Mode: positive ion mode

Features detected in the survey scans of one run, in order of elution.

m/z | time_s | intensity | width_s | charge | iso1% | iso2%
178.991 | 269 | 4.8e1 | 28 | - | - | -
711.175 | 270 | 1.7e2 | 3 | 1 | 35 | -
189.126 | 270 | 5.0e1 | 2 | - | - | -
147.044 | 270 | 9.6e1 | 3 | - | - | -
165.054 | 270 | 8.0e1 | 3 | - | - | -
182.081 | 270 | 5.0e1 | 3 | - | - | -
111.018 | 271 | 1.1e2 | 11 | - | - | -
528.056 | 272 | 1.5e2 | 6 | - | - | -
578.634 | 272 | 8.8e1 | 4 | - | - | -
695.132 | 272 | 7.6e1 | 6 | - | - | -
1157.338 | 272 | 2.0e2 | 4 | 1 | 76 | -
1210.247 | 272 | 1.8e2 | 4 | - | - | -
581.570 | 272 | 1.4e2 | 3 | - | - | -
342.209 | 272 | 1.3e2 | 3 | - | - | -
959.281 | 272 | 1.2e2 | 4 | - | - | -
163.132 | 272 | 1.2e2 | 3 | - | - | -
1765.448 | 272 | 5.9e1 | 3 | - | - | -
1213.748 | 272 | 5.5e1 | 4 | - | - | -
582.366 | 273 | 2.0e2 | 3 | - | - | -
434.435 | 273 | 1.9e2 | 3 | - | - | -
436.125 | 273 | 1.8e2 | 4 | - | - | -
1790.416 | 273 | 1.5e2 | 3 | - | - | -
582.559 | 273 | 1.5e2 | 3 | - | - | -
434.872 | 273 | 1.4e2 | 2 | - | - | -
582.857 | 273 | 1.3e2 | 3 | 3 | 119 | -
1285.227 | 273 | 1.1e2 | 3 | 1 | 53 | -
1359.319 | 273 | 1.0e2 | 3 | 1 | 60 | -
1195.291 | 273 | 1.0e2 | 3 | 1 | 43 | -
1206.257 | 273 | 9.3e1 | 4 | - | - | -
1346.240 | 273 | 8.8e1 | 2 | - | - | -
925.144 | 273 | 7.2e1 | 5 | - | - | -
1164.343 | 273 | 7.2e1 | 4 | - | - | -
1763.960 | 273 | 7.0e1 | 3 | 1 | 82 | -
1502.328 | 273 | 6.5e1 | 4 | 1 | 131 | 87
1503.819 | 273 | 6.3e1 | 4 | 1 | 56 | -
1502.827 | 273 | 5.8e1 | 4 | 2 | 145 | -
582.702 | 273 | 5.3e1 | 4 | - | - | -
1208.254 | 273 | 5.3e1 | 5 | - | - | -
1848.360 | 273 | 5.2e1 | 3 | 1 | 129 | 82
993.112 | 273 | 5.0e1 | 3 | - | - | -
1281.224 | 273 | 4.4e1 | 3 | - | - | -
1387.274 | 273 | 4.3e1 | 3 | - | - | -
1348.259 | 273 | 4.3e1 | 3 | - | - | -
1505.310 | 273 | 4.1e1 | 3 | - | - | -
922.139 | 273 | 1.3e2 | 5 | - | - | -
1283.218 | 273 | 8.6e1 | 4 | 1 | 94 | -
1282.232 | 273 | 7.0e1 | 3 | - | - | -
715.112 | 273 | 6.5e1 | 6 | - | - | -
584.187 | 273 | 5.4e1 | 3 | - | - | -
1790.928 | 273 | 4.9e1 | 3 | 1 | 173 | -
646.108 | 273 | 4.8e1 | 5 | - | - | -
1279.213 | 273 | 4.6e1 | 5 | - | - | -
694.127 | 274 | 1.8e2 | 6 | - | - | -
635.090 | 274 | 1.0e2 | 6 | 1 | 41 | -
696.124 | 274 | 8.4e1 | 6 | - | - | -
585.184 | 274 | 6.5e1 | 3 | - | - | -
528.203 | 274 | 4.5e1 | 3 | - | - | -
703.048 | 274 | 4.4e1 | 5 | - | - | -
595.166 | 275 | 2.0e2 | 4 | - | - | -
674.112 | 275 | 1.7e2 | 6 | 1 | 49 | -
719.139 | 275 | 1.2e2 | 7 | 1 | 48 | 31
449.107 | 275 | 9.8e1 | 4 | - | - | -
705.050 | 275 | 7.2e1 | 6 | - | - | -
548.068 | 275 | 6.6e1 | 6 | - | - | -
534.050 | 275 | 6.5e1 | 4 | - | - | -
715.126 | 275 | 6.1e1 | 6 | 1 | 58 | -
875.156 | 275 | 6.1e1 | 2 | - | - | -
706.055 | 275 | 5.5e1 | 4 | - | - | -
735.319 | 275 | 5.2e1 | 3 | - | - | -
685.091 | 275 | 4.4e1 | 3 | - | - | -
701.048 | 275 | 6.2e1 | 6 | - | - | -
206.079 | 275 | 4.0e1 | 3 | - | - | -
632.080 | 276 | 1.2e2 | 5 | - | - | -
637.093 | 276 | 4.3e1 | 6 | - | - | -
503.190 | 276 | 1.8e2 | 3 | - | - | -
1099.208 | 277 | 1.0e2 | 3 | - | - | -
951.155 | 277 | 6.9e1 | 3 | 1 | 44 | -
1097.210 | 277 | 1.5e2 | 3 | - | - | -
711.106 | 277 | 1.5e2 | 3 | 1 | 37 | -
708.123 | 277 | 1.4e2 | 3 | - | - | -
1273.282 | 277 | 1.1e2 | 3 | - | - | -
1244.273 | 277 | 9.8e1 | 3 | 1 | 118 | -
631.160 | 277 | 9.1e1 | 4 | - | - | -
317.065 | 277 | 9.0e1 | 3 | - | - | -
724.135 | 277 | 8.7e1 | 4 | - | - | -
603.092 | 277 | 7.9e1 | 4 | - | - | -
1187.318 | 277 | 5.8e1 | 3 | 1 | 63 | -
665.100 | 277 | 4.2e1 | 3 | - | - | -
303.047 | 278 | 1.9e2 | 2 | 1 | 20 | -
747.160 | 278 | 1.1e2 | 4 | - | - | -
1129.208 | 278 | 8.8e1 | 3 | - | - | -
219.099 | 278 | 8.3e1 | 3 | - | - | -
512.204 | 278 | 7.5e1 | 6 | - | - | -
558.069 | 278 | 6.8e1 | 4 | - | - | -
983.146 | 278 | 5.4e1 | 2 | - | - | -
748.153 | 278 | 4.3e1 | 4 | - | - | -
334.020 | 278 | 7.3e1 | 3 | - | - | -
460.119 | 278 | 5.8e1 | 3 | - | - | -
147.044 | 279 | 1.6e2 | 3 | - | - | -
147.933 | 279 | 5.9e1 | 11 | - | - | -
